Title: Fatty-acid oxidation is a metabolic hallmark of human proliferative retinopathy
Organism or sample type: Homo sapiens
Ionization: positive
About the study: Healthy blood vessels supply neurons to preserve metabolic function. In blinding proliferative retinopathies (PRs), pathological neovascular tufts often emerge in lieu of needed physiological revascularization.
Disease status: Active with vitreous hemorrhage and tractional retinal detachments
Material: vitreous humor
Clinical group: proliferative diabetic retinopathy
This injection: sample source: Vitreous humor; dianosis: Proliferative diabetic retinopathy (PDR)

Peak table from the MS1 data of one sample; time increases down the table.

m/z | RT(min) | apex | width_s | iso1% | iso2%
183.005 | 8.84 | 1.4e5 | 5 | - | -
139.018 | 8.84 | 1.2e5 | 7 | - | -
79.018 | 8.85 | 3.5e5 | 5 | - | -
123.049 | 8.85 | 1.8e5 | 5 | - | -
130.050 | 8.85 | 1.2e5 | 4 | - | -
104.030 | 8.85 | 1.2e5 | 4 | - | -
394.858 | 8.86 | 2.1e5 | 13 | - | -
262.165 | 8.87 | 1.2e6 | 5 | 15 | -
524.815 | 8.87 | 1.3e5 | 3 | - | -
125.984 | 8.88 | 3.6e5 | 3 | - | -
125.989 | 8.89 | 3.5e5 | 8 | - | -
167.017 | 8.89 | 1.7e5 | 5 | - | -
167.009 | 8.89 | 1.4e5 | 5 | - | -
118.086 | 8.90 | 1.3e6 | 3 | - | -
162.112 | 8.90 | 4.0e5 | 2 | - | -
141.066 | 8.90 | 3.6e5 | 3 | - | -
144.982 | 8.90 | 1.1e6 | 3 | - | -
100.112 | 8.91 | 1.4e5 | 13 | - | -
125.989 | 8.91 | 1.3e5 | 7 | - | -
129.052 | 8.91 | 1.2e5 | 11 | - | -
141.000 | 8.92 | 1.0e6 | 18 | - | -
187.126 | 8.93 | 4.0e5 | 368 | - | -
229.129 | 8.93 | 2.2e5 | 6 | - | -
176.011 | 8.95 | 3.0e5 | 4 | - | -
160.037 | 8.95 | 2.9e5 | 3 | - | -
214.084 | 8.95 | 1.2e5 | 7 | - | -
215.089 | 8.95 | 1.2e5 | 9 | - | -
102.091 | 8.96 | 1.4e5 | 4 | - | -
110.009 | 8.96 | 1.3e5 | 10 | - | -
244.014 | 8.96 | 1.3e5 | 3 | - | -
248.149 | 8.96 | 1.5e6 | 6 | 13 | -
173.081 | 8.96 | 1.4e5 | 17 | - | -
203.139 | 8.96 | 1.3e5 | 4 | - | -
214.095 | 8.96 | 1.2e5 | 10 | - | -
536.165 | 8.97 | 1.7e5 | 11 | 39 | -
123.092 | 8.98 | 7.6e5 | 8 | - | -
200.068 | 8.98 | 6.8e5 | 6 | - | -
350.892 | 8.98 | 3.1e5 | 18 | - | -
353.219 | 8.99 | 2.5e5 | 7 | - | -
162.347 | 9.00 | 9.9e5 | 6 | 5 | -
345.199 | 9.00 | 3.5e5 | 3 | - | -
125.021 | 9.00 | 3.3e5 | 5 | - | -
161.877 | 9.00 | 2.9e5 | 5 | - | -
161.785 | 9.00 | 1.3e5 | 4 | - | -
354.223 | 9.00 | 1.1e5 | 2 | - | -
161.879 | 9.01 | 5.9e5 | 6 | - | -
143.081 | 9.01 | 5.3e5 | 4 | - | -
323.217 | 9.01 | 3.1e5 | 4 | - | -
102.091 | 9.01 | 2.2e5 | 5 | - | -
103.039 | 9.01 | 1.8e5 | 5 | - | -
161.114 | 9.01 | 1.7e5 | 4 | - | -
151.096 | 9.01 | 1.3e5 | 5 | - | -
91.027 | 9.01 | 1.1e5 | 4 | - | -
176.128 | 9.02 | 1.9e5 | 4 | - | -
188.128 | 9.03 | 1.1e6 | 5 | 11 | -
301.173 | 9.03 | 1.0e6 | 4 | 16 | -
269.124 | 9.03 | 1.1e5 | 4 | - | -
162.167 | 9.03 | 4.1e5 | 4 | - | -
158.040 | 9.04 | 1.9e5 | 6 | - | -
279.191 | 9.05 | 8.4e5 | 4 | 13 | -
141.000 | 9.05 | 7.8e5 | 3 | - | -
215.089 | 9.05 | 1.4e5 | 4 | - | -
214.095 | 9.05 | 1.1e5 | 3 | - | -
119.083 | 9.06 | 8.3e5 | 4 | - | -
235.165 | 9.06 | 6.5e5 | 4 | - | -
173.081 | 9.06 | 1.4e5 | 3 | - | -
273.121 | 9.07 | 1.7e5 | 4 | - | -
102.034 | 9.09 | 3.5e5 | 9 | - | -
220.934 | 9.10 | 2.3e5 | 17 | - | -
214.084 | 9.11 | 1.1e5 | 3 | - | -
141.000 | 9.12 | 1.0e6 | 10 | - | -
217.107 | 9.12 | 7.8e5 | 27 | - | -
195.101 | 9.12 | 1.7e5 | 34 | - | -
214.095 | 9.12 | 1.3e5 | 15 | - | -
144.982 | 9.15 | 1.2e6 | 19 | - | -
146.980 | 9.15 | 5.5e5 | 58 | 5 | -
288.922 | 9.15 | 2.4e5 | 15 | - | -
250.178 | 9.17 | 2.0e5 | 8 | - | -
241.031 | 9.17 | 7.7e5 | 8 | 6 | 8
83.060 | 9.17 | 4.7e5 | 4 | - | -
176.122 | 9.20 | 4.8e5 | 2 | - | -
118.065 | 9.21 | 6.8e5 | 7 | - | -
138.055 | 9.21 | 2.6e5 | 3 | 9 | -
73.065 | 9.21 | 1.3e5 | 20 | - | -
217.107 | 9.22 | 7.9e5 | 23 | - | -
114.091 | 9.22 | 7.7e5 | 25 | - | -
190.107 | 9.22 | 3.4e5 | 5 | 10 | -
173.081 | 9.22 | 1.1e5 | 18 | - | -
292.198 | 9.23 | 1.6e5 | 6 | - | -
158.092 | 9.24 | 1.1e6 | 3 | - | -
84.960 | 9.24 | 1.1e6 | 3 | - | -
116.071 | 9.24 | 1.0e6 | 3 | - | -
175.123 | 9.24 | 8.6e5 | 7 | 3 | 11
300.098 | 9.24 | 1.5e5 | 6 | - | -
235.057 | 9.25 | 1.2e5 | 7 | - | -
179.090 | 9.26 | 5.0e5 | 6 | 8 | -
393.194 | 9.26 | 3.2e5 | 5 | 15 | -
174.857 | 9.26 | 1.8e5 | 6 | - | -
180.074 | 9.26 | 1.5e5 | 5 | - | -
214.084 | 9.26 | 1.2e5 | 16 | - | -
